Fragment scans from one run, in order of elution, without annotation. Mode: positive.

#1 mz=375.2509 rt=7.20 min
375.2511 100
207.0520 5
175.0290 8
157.0165 6
101.0592 6
97.0644 11
95.0867 5

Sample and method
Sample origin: Homo sapiens
Acquired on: maXis
Method: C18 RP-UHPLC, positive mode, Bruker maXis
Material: milk feed
Clinical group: preterm infant
Project: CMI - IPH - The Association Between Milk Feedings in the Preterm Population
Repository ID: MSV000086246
